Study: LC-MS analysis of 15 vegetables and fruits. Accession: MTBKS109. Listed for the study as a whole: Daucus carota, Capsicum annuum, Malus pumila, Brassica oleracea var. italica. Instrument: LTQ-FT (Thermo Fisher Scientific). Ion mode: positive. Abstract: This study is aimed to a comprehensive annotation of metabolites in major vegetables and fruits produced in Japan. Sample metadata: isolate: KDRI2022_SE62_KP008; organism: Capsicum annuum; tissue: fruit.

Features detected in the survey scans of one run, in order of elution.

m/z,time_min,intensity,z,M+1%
831.407,53.26,2.6e6,1,56
593.331,53.32,2.9e5,-,-
807.345,53.38,1.3e6,1,46
797.291,53.47,3.6e5,1,33
759.417,53.47,2.8e5,-,-
635.239,53.51,5.4e6,1,27
1085.537,53.51,4.5e6,1,56
617.229,53.51,2.7e6,1,27
489.181,53.51,2.0e6,1,21
743.421,53.51,1.8e6,1,41
1067.527,53.51,1.7e6,1,54
1102.565,53.51,1.5e6,1,57
468.207,53.51,8.2e5,1,22
471.171,53.51,7.2e5,1,17
597.363,53.51,5.5e5,1,36
1051.520,53.51,4.5e5,2,102
939.480,53.51,4.5e5,1,48
905.475,53.51,4.4e5,1,49
779.281,53.51,4.2e5,1,31
293.123,53.51,3.4e5,-,-
685.239,53.51,3.1e5,-,-
455.176,53.51,2.9e5,1,20
935.491,53.59,3.9e5,2,103
745.330,53.63,3.2e5,-,-
1043.628,53.87,4.7e5,1,60
741.404,53.87,4.1e5,1,42
1025.619,53.87,4.0e5,1,65
759.416,53.87,3.7e5,1,40
608.203,53.87,2.7e5,1,25
794.452,53.87,2.7e5,1,75
978.491,53.94,2.2e6,2,102
1348.784,53.94,3.1e5,1,83
580.260,53.99,8.7e5,1,24
1059.626,54.04,7.3e5,1,56
1041.615,54.04,6.1e5,1,62
710.373,54.04,3.3e5,1,39
895.557,54.04,2.8e5,1,56
1487.742,54.04,2.6e5,1,82
630.260,54.07,1.0e6,1,30
1132.547,54.11,4.9e5,2,124
883.292,54.14,7.1e5,1,36
721.240,54.21,7.8e6,1,29
703.229,54.21,1.4e6,1,32
395.118,54.21,9.1e5,-,-
1153.528,54.21,6.4e5,1,61
905.474,54.21,4.0e5,1,50
541.177,54.21,3.7e5,1,24
865.282,54.21,3.4e5,-,-
575.181,54.25,8.2e6,1,24
743.421,54.25,4.2e6,1,41
1188.566,54.25,3.3e6,1,60
1171.538,54.25,2.5e6,1,60
597.363,54.25,1.3e6,1,35
867.298,54.25,6.2e5,1,34
557.171,54.25,5.5e5,1,28
417.300,54.25,5.0e5,1,25
889.480,54.25,3.8e5,1,51
293.123,54.25,3.4e5,1,16
1193.544,54.25,3.2e5,-,-
581.369,54.25,2.9e5,1,39
451.305,54.25,2.7e5,1,34
741.406,54.25,2.7e5,1,51
271.242,54.30,6.2e5,1,21
737.235,54.34,6.1e5,1,29
829.391,54.49,2.2e7,1,55
609.327,54.54,4.4e5,1,35
447.274,54.57,1.1e6,1,32
1059.626,54.57,1.0e6,1,60
1041.615,54.57,1.0e6,1,62
895.557,54.57,5.7e5,1,61
857.242,54.57,5.6e5,1,32
429.263,54.57,4.0e5,-,-
913.567,54.57,3.0e5,1,51
1487.751,54.57,3.0e5,1,81
1023.603,54.57,2.6e5,-,-
1051.520,54.62,1.8e6,2,109
630.260,54.72,7.9e5,1,28
431.279,54.83,6.3e5,1,28
739.390,54.89,4.9e5,1,41
1189.690,54.89,3.5e5,1,65
759.417,54.89,3.2e5,1,52
607.326,54.89,2.6e5,1,39
593.331,54.94,1.5e6,1,36
323.112,54.94,4.5e5,1,18
919.468,54.94,3.7e5,1,52
897.471,55.12,5.6e5,2,99
978.491,55.16,1.1e6,2,101
431.279,55.29,8.7e5,1,29
577.336,55.29,2.7e5,1,33
429.263,55.36,6.6e5,1,25
591.176,55.36,5.6e5,1,19
411.113,55.41,7.0e5,1,16
608.203,55.46,3.2e5,1,21
970.491,55.55,4.6e5,2,113
661.343,55.71,2.1e6,1,38
643.331,55.71,4.6e5,1,35
301.216,55.71,4.1e5,1,22
678.369,55.75,9.5e5,1,33
319.226,55.75,4.3e5,1,20
706.400,55.75,2.9e5,1,30
447.274,55.80,1.1e6,1,26
879.562,55.80,6.8e5,1,60
897.569,55.80,4.2e5,1,58
829.391,55.86,8.6e6,1,53
1059.623,55.86,6.3e5,1,63
463.269,55.86,6.1e5,1,26
609.326,55.86,6.0e5,1,33
1041.612,55.86,4.9e5,1,58
933.294,55.86,3.2e5,1,44
591.315,55.86,3.1e5,1,32
895.556,55.86,3.0e5,1,51
445.258,55.86,2.6e5,1,24
1487.745,55.91,5.6e5,1,82
845.387,55.96,1.8e6,1,48
1051.521,56.07,1.0e6,2,120
630.260,56.07,6.0e5,1,29
1009.344,56.07,4.8e5,-,-
1003.433,56.22,3.0e5,1,48
447.273,56.26,2.0e6,1,27
1043.629,56.26,1.3e6,1,64
1025.619,56.26,1.2e6,1,64
575.181,56.26,9.8e5,1,23
879.561,56.26,9.1e5,1,56
429.263,56.26,8.7e5,1,30
897.571,56.26,5.6e5,1,59
737.234,56.26,5.5e5,1,30
1048.488,56.26,4.1e5,2,110
1019.299,56.26,2.8e5,1,42
857.372,56.26,2.8e5,1,41
1471.745,56.26,2.8e5,1,88
575.321,56.26,2.8e5,1,34
755.384,56.26,2.7e5,1,47
770.431,56.51,9.4e5,1,40
864.570,56.51,2.9e5,-,-
970.492,56.60,8.9e5,2,112
468.207,56.60,2.7e5,1,21
933.292,56.65,3.4e5,1,40
1009.625,56.87,7.8e5,1,63
737.234,56.87,5.9e5,1,26
413.268,56.87,3.6e5,1,25
431.279,56.91,2.8e6,1,29
1027.634,56.91,1.3e6,1,61
881.577,56.91,1.0e6,1,57
411.113,56.91,8.4e5,1,18
863.566,56.91,8.2e5,1,56
577.337,56.91,6.7e5,1,32
701.514,56.91,3.0e5,1,47
1019.296,56.96,6.3e5,1,40
764.370,57.00,5.0e6,1,39
301.216,57.00,8.8e5,1,20
319.227,57.00,8.1e5,1,21
591.176,57.00,7.9e5,1,25
549.269,57.00,4.5e5,1,29
910.427,57.00,4.0e5,1,43
769.324,57.00,3.7e5,1,39
567.280,57.00,3.5e5,1,33
792.401,57.00,3.5e5,1,39
839.225,57.00,3.4e5,-,-
785.297,57.00,2.7e5,1,38
857.241,57.05,9.9e5,1,35
747.343,57.05,8.4e5,1,39
729.332,57.05,6.3e5,1,36
933.293,57.10,2.9e5,1,45
609.327,57.19,3.1e5,1,29
711.322,57.19,2.8e5,1,39
593.331,57.37,1.4e6,1,35
739.389,57.37,4.4e5,1,43
1189.688,57.37,3.2e5,1,62
575.181,57.45,1.0e6,1,25
737.234,57.45,5.7e5,1,31
839.366,57.45,3.6e5,1,40
447.273,57.49,1.4e6,1,28
429.263,57.49,9.8e5,1,30
1043.628,57.49,8.0e5,1,64
857.375,57.49,4.5e5,1,43
1003.435,57.49,4.3e5,1,51
418.207,57.49,4.2e5,1,21
897.572,57.49,3.8e5,1,56
1021.443,57.49,3.6e5,1,50
575.321,57.49,3.3e5,1,32
985.424,57.49,3.1e5,1,51
717.508,57.49,2.9e5,1,49
1183.499,57.49,2.9e5,1,57
847.402,57.54,1.7e6,1,53
1026.623,57.89,4.3e5,-,-
879.561,57.89,4.2e5,1,61
970.493,58.12,2.9e5,2,102
1095.345,58.16,2.9e5,1,42
737.234,58.50,6.8e5,1,27
431.279,58.54,4.0e6,1,28
1028.637,58.54,7.8e5,1,37
841.384,58.54,5.9e5,1,44
701.513,58.54,5.3e5,1,48
1167.506,58.54,4.3e5,1,57
719.523,58.54,3.4e5,1,46
987.443,58.54,3.1e5,1,54
413.268,58.54,3.1e5,1,26
859.394,58.54,2.8e5,1,42
575.320,59.07,2.8e5,1,37
447.273,59.10,1.6e6,1,28
575.181,59.10,1.2e6,1,22
1043.628,59.10,1.2e6,1,63
1025.618,59.10,1.1e6,1,60
857.241,59.10,8.9e5,1,32
879.560,59.10,7.4e5,1,59
429.263,59.10,6.6e5,1,26
897.570,59.10,5.6e5,1,55
1471.748,59.10,4.7e5,1,84
1003.432,59.10,4.0e5,1,44
504.280,59.27,2.7e5,-,-
1010.627,59.34,5.7e5,-,-
1029.642,59.34,3.4e5,-,-
577.337,59.40,8.9e5,1,37
987.443,59.40,3.2e5,1,51
719.523,59.40,2.6e5,1,53
431.279,59.43,3.7e6,1,29
701.514,59.43,4.8e5,1,50
413.268,59.43,4.2e5,-,-
1171.677,59.47,8.1e5,1,71
1189.688,59.47,7.5e5,1,71
841.384,59.47,4.1e5,1,48
1027.634,59.64,1.5e6,1,65
881.577,59.64,1.3e6,1,56
863.566,59.64,9.1e5,1,54
1009.624,59.64,8.5e5,-,-
737.234,59.64,4.2e5,1,33
593.331,59.70,1.9e6,1,36
739.390,59.70,7.6e5,1,41
1019.295,59.88,5.6e5,1,40
411.113,59.91,1.8e6,1,19
591.176,59.91,1.6e6,1,24
910.428,59.91,1.1e6,1,46
303.232,59.91,3.8e5,1,24
1181.346,59.91,3.6e5,1,53
573.166,59.91,3.2e5,1,23
393.102,59.91,2.9e5,1,17
605.456,59.91,2.6e5,1,43
1099.517,60.08,2.7e5,1,54
446.150,60.26,2.7e5,1,17
575.181,60.30,1.1e6,1,26
447.273,60.30,9.3e5,1,26
857.243,60.30,7.5e5,1,34
429.263,60.30,7.2e5,1,30
1043.628,60.30,6.9e5,1,62
1003.434,60.30,6.3e5,1,54
1021.446,60.30,6.2e5,1,52
985.424,60.30,4.0e5,1,52
1471.747,60.30,3.7e5,1,80
839.366,60.30,3.3e5,1,44
575.321,60.30,3.3e5,1,34
897.570,60.30,2.9e5,1,55
879.560,60.30,2.8e5,1,65
1025.618,60.34,5.2e5,1,65
910.427,60.48,2.6e5,1,45
933.292,60.97,2.9e5,1,36
411.113,61.22,3.3e5,1,17
591.176,61.22,3.1e5,-,-
1019.294,61.22,2.7e5,1,41
1167.506,61.26,4.7e5,1,60
737.234,61.26,4.2e5,1,29
431.279,61.31,3.7e6,1,28
1027.635,61.31,1.2e6,1,62
841.385,61.31,8.9e5,1,47
575.181,61.31,8.5e5,1,24
881.577,61.31,8.2e5,1,55
577.337,61.31,7.6e5,1,37
701.514,61.31,5.7e5,1,52
859.394,61.31,5.0e5,1,47
719.524,61.31,3.2e5,1,52
413.268,61.31,2.6e5,1,28
1005.453,61.37,4.8e5,1,53
987.443,61.37,4.8e5,1,54
857.240,61.37,4.4e5,1,36
1189.688,61.37,3.3e5,1,63
679.332,61.37,3.1e5,1,38
847.572,61.37,2.7e5,1,50
431.279,62.43,2.2e6,1,29
1027.634,62.43,1.6e6,1,62
881.577,62.43,1.2e6,1,53
1009.624,62.43,8.2e5,1,64
577.337,62.43,7.9e5,1,33
863.566,62.43,7.4e5,1,56
575.181,62.43,7.2e5,1,26
857.240,62.43,6.6e5,1,34
987.443,62.43,4.5e5,1,54
1455.752,62.43,3.9e5,1,79
841.384,62.43,3.1e5,1,46
701.513,62.43,2.9e5,1,47
695.327,63.30,5.0e5,1,38
713.336,63.30,3.9e5,1,42
743.421,63.92,3.7e5,1,43
1005.453,64.46,5.1e5,1,52
431.279,64.50,9.0e5,1,27
1027.634,64.50,5.3e5,1,61
841.384,64.50,4.7e5,1,46
987.443,64.50,3.6e5,1,51
575.181,64.50,3.4e5,1,24
859.394,64.50,3.2e5,1,44
577.337,64.50,3.1e5,1,36
857.240,64.50,3.0e5,1,32
316.284,64.95,2.2e6,1,20
960.624,64.95,7.7e5,1,56
645.347,64.95,2.9e5,1,36
748.374,66.07,1.7e6,1,40
857.240,66.07,1.4e6,1,36
731.349,66.07,7.2e5,1,39
303.232,66.07,5.3e5,1,22
605.457,66.07,4.3e5,1,43
411.113,66.07,4.2e5,1,17
551.285,66.07,3.8e5,1,33
1159.466,66.07,3.7e5,1,56
839.230,66.07,3.0e5,1,33
713.337,66.07,2.6e5,1,35
290.087,66.13,3.0e5,1,10
695.327,67.04,1.5e6,1,38
892.416,67.04,5.0e5,1,48
857.379,67.04,4.2e5,1,46
318.300,67.10,1.8e6,1,19
662.338,67.78,6.2e5,1,35
328.284,69.19,3.7e5,1,21
330.300,71.79,2.7e5,1,22
811.308,72.72,3.5e5,1,51
387.180,72.76,1.1e6,1,24
790.379,72.76,8.7e5,1,49
404.206,72.76,6.8e5,1,25
880.453,72.86,5.1e5,1,44
253.085,73.56,2.2e7,1,19
505.163,73.56,9.3e5,1,36
650.176,73.56,2.7e5,2,87
476.276,75.14,2.8e5,1,25
518.323,76.44,1.3e6,1,30
518.323,77.82,6.6e5,1,28
478.292,78.64,2.3e6,1,26
478.292,79.99,2.8e6,1,25
532.348,80.90,3.3e5,1,30
353.268,80.94,2.8e5,1,24
520.339,82.12,6.8e6,1,29
1039.673,82.12,9.2e5,1,58
520.339,83.78,5.7e6,1,29
1039.672,83.78,6.7e5,1,57
454.292,84.13,1.2e6,1,25
652.390,85.60,3.9e5,1,36
371.242,85.60,2.9e5,1,23
496.339,90.53,2.2e6,1,27
680.421,93.84,3.4e5,1,40
668.422,94.83,6.1e5,1,37
387.274,94.83,3.2e5,1,25
710.433,98.49,3.0e5,1,41
610.185,100.50,6.5e5,1,60
254.248,100.55,5.5e5,1,18
666.604,102.23,5.8e5,1,53
607.255,102.57,1.0e6,1,38
268.263,103.12,9.1e5,1,19
617.420,103.36,9.0e5,1,41
616.411,103.36,3.3e5,-,-
600.416,103.69,1.5e6,1,50
599.410,103.69,1.0e6,-,-
850.253,104.93,1.1e6,1,82
864.269,104.93,6.4e5,1,86
282.279,104.93,3.9e5,1,20
